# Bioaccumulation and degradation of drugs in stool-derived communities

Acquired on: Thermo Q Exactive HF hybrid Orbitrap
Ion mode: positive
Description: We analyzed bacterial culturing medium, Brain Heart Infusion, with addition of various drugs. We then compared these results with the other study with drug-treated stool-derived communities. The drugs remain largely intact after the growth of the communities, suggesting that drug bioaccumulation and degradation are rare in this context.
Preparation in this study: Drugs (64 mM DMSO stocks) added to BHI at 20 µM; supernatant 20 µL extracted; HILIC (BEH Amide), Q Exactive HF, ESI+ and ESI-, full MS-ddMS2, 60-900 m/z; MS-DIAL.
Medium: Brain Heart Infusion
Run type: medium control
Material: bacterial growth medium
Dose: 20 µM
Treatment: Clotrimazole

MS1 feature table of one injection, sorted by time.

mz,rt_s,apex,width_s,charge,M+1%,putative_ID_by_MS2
144.9821,20,1.7e8,1,1,4,
214.0896,20,1.0e8,2,1,10,
113.9639,20,2.8e7,1,1,1,
114.0915,20,1.7e7,1,-,-,
103.9558,20,1.4e7,1,-,-,
97.9691,20,1.2e7,1,1,2,
121.9663,20,1.1e7,1,-,-,
118.0864,20,7.7e6,1,-,-,
105.9540,20,5.6e6,1,-,-,
139.9633,20,5.5e6,2,-,-,
287.8888,21,2.8e7,2,1,7,
159.9692,21,2.0e7,2,1,3,
305.8993,21,1.2e7,2,1,9,
328.9154,21,2.0e7,3,1,11,
163.1329,21,7.7e6,13,1,9,
186.9809,21,6.7e6,6,-,-,
182.9851,22,1.2e8,7,1,4,
589.3969,22,1.6e7,2,1,38,C33H57N4OS2+
138.9953,22,1.2e7,6,1,3,
180.9898,22,7.8e6,7,-,-,
139.9879,22,5.7e6,6,-,-,
385.2454,22,5.4e7,2,1,21,C19H37N4S2+
569.4058,23,8.6e6,2,1,37,
351.2352,23,4.9e6,2,1,25,
459.2405,23,5.2e6,2,-,-,
372.2597,24,5.9e6,2,-,-,
431.2092,24,5.1e6,2,1,21,
390.3214,24,9.6e6,2,1,23,
199.1126,24,8.0e6,2,-,-,
432.2381,25,1.0e8,2,1,28,
415.2115,25,4.7e7,2,1,24,
460.2695,25,2.1e7,2,-,-,
137.1074,25,1.9e7,2,-,-,
362.2899,25,9.2e6,2,-,-,
327.2531,25,5.5e6,2,-,-,
123.0918,25,1.8e7,2,1,8,
277.0777,25,2.1e9,2,1,21,C19H14Cl+
109.0763,25,8.2e7,1,1,6,C6H9N2+
141.9586,25,3.3e7,3,-,-,
345.1153,25,2.7e7,1,1,21,
69.2686,25,2.2e7,2,-,-,
98.5123,25,1.9e7,3,-,-,
69.2698,25,1.7e7,1,-,-,
352.0955,25,1.7e7,2,1,13,
165.0699,25,1.6e7,1,1,12,
461.2943,25,1.1e7,2,1,25,
69.7679,25,7.2e6,1,-,-,
193.1699,25,6.8e6,1,-,-,
239.0855,25,6.6e6,2,-,-,
69.7691,25,5.2e6,1,-,-,
154.9902,25,5.2e6,6,-,-,
84.0812,25,4.9e6,2,-,-,
241.1014,25,4.9e6,1,-,-,
211.1441,26,7.8e7,2,1,11,
110.0202,26,2.9e7,2,-,-,
328.9153,26,2.2e7,2,1,12,
121.0683,26,2.0e7,3,1,5,C5H13OS+
287.8888,26,1.3e7,2,-,-,
102.1280,26,9.0e6,4,1,8,C6H16N+
345.0532,26,8.0e6,3,1,21,
60.0449,26,7.4e6,7,-,-,
305.8993,26,7.1e6,2,-,-,
111.0919,26,6.8e6,2,-,-,
167.1179,26,6.2e6,3,-,-,
265.0974,26,4.9e6,2,1,18,
245.1285,26,7.0e7,2,1,17,
197.1285,26,3.5e7,7,1,11,
105.0372,26,1.1e7,4,-,-,
118.0864,26,7.1e6,6,-,-,
144.0478,26,7.2e6,5,-,-,
156.1020,26,7.0e6,6,1,9,C8H14NO2+
229.1006,27,2.1e7,3,1,13,C10H17N2O2S+
152.0707,27,8.3e6,7,1,10,C8H10NO2+
165.1023,27,1.2e7,3,1,10,C9H13N2O+
153.1023,28,1.2e7,6,1,9,C8H13N2O+
142.0863,28,1.1e7,7,1,7,
338.0798,28,6.9e6,4,1,19,
122.0966,28,5.0e6,3,1,9,
96.0447,28,7.1e6,2,1,5,
125.0711,30,5.2e6,8,1,6,C6H9N2O+
241.1547,30,1.1e7,3,1,13,C12H21N2O3+
98.5124,30,5.5e6,3,-,-,
132.1020,31,1.6e7,24,-,-,C6H14NO2+
141.9587,31,1.3e7,4,-,-,
202.1439,31,6.2e6,2,1,13,C10H20NO3+
139.0867,31,3.4e7,5,1,8,C7H11N2O+
309.0871,31,5.0e6,2,1,17,
93.0372,32,1.5e7,3,1,4,
195.1130,32,1.3e7,3,1,9,C10H15N2O2+
79.0217,32,2.9e7,1,-,-,
86.0605,32,2.2e7,2,1,4,
227.1391,32,7.6e6,4,1,12,C11H19N2O3+
181.0972,32,5.1e6,4,1,11,C9H13N2O2+
430.2009,32,1.2e7,2,1,21,C19H32N3O6S+
114.0552,32,7.4e6,4,1,6,C5H8NO2+
100.0760,33,1.0e8,4,1,5,
81.0174,33,1.9e7,1,-,-,
118.0865,33,7.5e6,37,-,-,
80.0250,33,7.3e6,1,-,-,
361.0483,33,5.4e6,2,1,15,
219.9726,33,5.0e7,2,1,4,
178.9460,33,1.5e7,3,-,-,
261.1234,33,1.1e7,2,1,15,cyclo(tyrosyl-prolyl); C14H16N2O3 [M+H]+
128.5139,33,5.0e6,2,-,-,
126.4943,33,5.1e6,3,-,-,
252.1231,34,6.2e6,3,-,-,C13H18NO4+
287.1966,34,4.9e6,3,1,11,
144.9879,35,2.3e7,5,-,-,
79.0216,35,5.5e9,2,1,3,
254.9646,35,4.9e6,6,-,-,
256.9600,35,8.2e7,7,-,-,
63.9983,35,2.9e7,7,-,-,
258.9554,35,6.1e6,7,-,-,
61.0112,36,2.4e7,2,-,-,
158.0347,36,1.4e7,6,-,-,
157.0352,36,8.9e8,6,1,4,C4H13O2S2+
120.0480,36,1.2e7,9,-,-,
101.0035,36,5.7e6,4,-,-,
79.0216,36,5.8e9,3,1,2,
80.0211,36,5.1e7,4,-,-,
61.0112,37,2.2e7,5,-,-,
62.0190,37,5.1e6,7,-,-,
123.0555,38,7.5e7,3,1,8,Nicotinamide; C6H6N2O [M+H]+
79.0216,39,4.3e9,4,1,3,
273.9501,39,6.2e6,4,-,-,
110.0603,40,3.8e7,9,1,9,C6H8NO+
261.1235,41,1.8e7,4,1,18,cyclo(tyrosyl-prolyl); C14H16N2O3 [M+H]+
81.0175,41,1.7e8,2,-,-,
199.1078,41,8.7e6,3,1,10,
79.0097,41,5.6e6,9,-,-,
218.1387,41,7.2e6,5,-,-,C10H20NO4+
79.0266,41,6.5e6,4,-,-,
183.1129,41,6.0e6,7,1,12,C9H15N2O2+
182.1289,41,5.8e6,8,-,-,
167.0816,41,5.2e6,3,-,-,C8H11N2O2+
219.9726,42,3.7e7,8,1,5,
126.0551,42,9.6e6,5,-,-,C6H8NO2+
81.0175,42,1.1e8,2,-,-,
169.0972,42,6.9e6,6,1,8,C8H13N2O2+
236.9627,42,5.1e6,6,-,-,
155.0816,43,7.8e6,3,-,-,C7H11N2O2+
86.0605,43,3.0e7,3,1,4,
146.0812,43,2.3e7,2,1,7,
79.0216,44,8.9e8,2,-,-,
193.1700,45,7.8e6,6,1,11,C12H21N2+
98.0604,45,5.8e6,3,1,7,
79.0216,46,5.1e8,2,-,-,
74.0969,46,6.0e6,3,-,-,
182.9852,47,2.7e7,16,-,-,
179.1543,47,1.3e7,6,1,11,
314.2075,47,1.0e7,6,1,16,
141.9587,47,7.5e6,17,-,-,
110.0203,47,5.1e6,27,-,-,
140.0707,48,9.4e6,7,-,-,C7H10NO2+
213.1387,48,7.1e6,6,1,14,C14H17N2+
165.1387,50,2.2e7,6,-,-,C10H17N2+
151.1231,50,1.9e7,2,-,-,C9H15N2+
191.1543,50,8.4e6,5,1,13,C12H19N2+
293.1133,50,6.6e6,4,-,-,
81.0175,50,8.8e6,2,-,-,
124.0871,50,5.8e6,4,-,-,C6H10N3+
185.0922,51,6.9e6,5,1,10,
199.1230,51,9.3e6,6,1,14,C13H15N2+
157.0973,51,6.3e6,5,1,8,C7H13N2O2+
250.1164,52,7.1e6,5,1,11,
81.0175,52,6.8e6,12,-,-,
298.0970,52,8.2e7,6,1,12,5'-methylthioadenosine; C11H15N5O3S [M+H]+
228.1344,53,6.3e7,6,1,11,C10H18N3O3+
151.1231,53,3.6e7,5,1,9,C9H15N2+
211.1078,53,1.3e7,6,1,10,C10H15N2O3+
213.1235,53,6.2e6,10,1,11,C10H17N2O3+
79.0217,54,1.3e8,5,-,-,
243.1342,54,9.8e6,5,1,11,C11H19N2O4+
262.1188,54,6.1e6,7,-,-,C13H16N3O3+
185.1074,56,1.1e7,6,1,11,C12H13N2+
74.0969,56,5.9e6,17,-,-,
124.0871,56,6.9e6,6,-,-,C6H10N3+
186.0762,57,6.7e6,6,-,-,C8H12NO4+
61.0402,57,5.7e6,3,-,-,
79.0217,57,8.2e7,4,-,-,
183.0917,57,6.5e6,4,-,-,
220.1181,58,6.0e7,4,1,10,pantothenic acid; C9H17NO5 [M+H]+
242.1001,58,6.8e6,4,1,10,
88.1127,58,4.9e6,4,-,-,
124.0871,59,7.3e6,2,-,-,C6H10N3+
79.0217,60,6.8e7,2,-,-,
225.1235,60,1.3e7,9,1,12,C11H17N2O3+
242.1500,60,7.0e7,9,1,9,
199.1078,60,3.7e7,7,1,9,C9H15N2O3+
264.1320,60,1.4e7,7,1,12,
79.0217,61,7.7e7,3,-,-,
255.0064,61,5.6e6,5,1,9,
175.1078,61,1.3e7,4,1,9,
132.1020,61,2.5e7,10,1,7,C6H14NO2+
411.2604,61,2.3e7,8,1,20,C20H35N4O5+
185.0921,61,1.3e7,7,1,9,C8H13N2O3+
137.1074,61,1.2e7,8,-,-,C8H13N2+
330.2025,61,1.2e7,11,1,15,C15H28N3O5+
86.0969,61,7.3e6,7,-,-,
276.1344,61,7.3e6,8,1,18,C14H18N3O3+
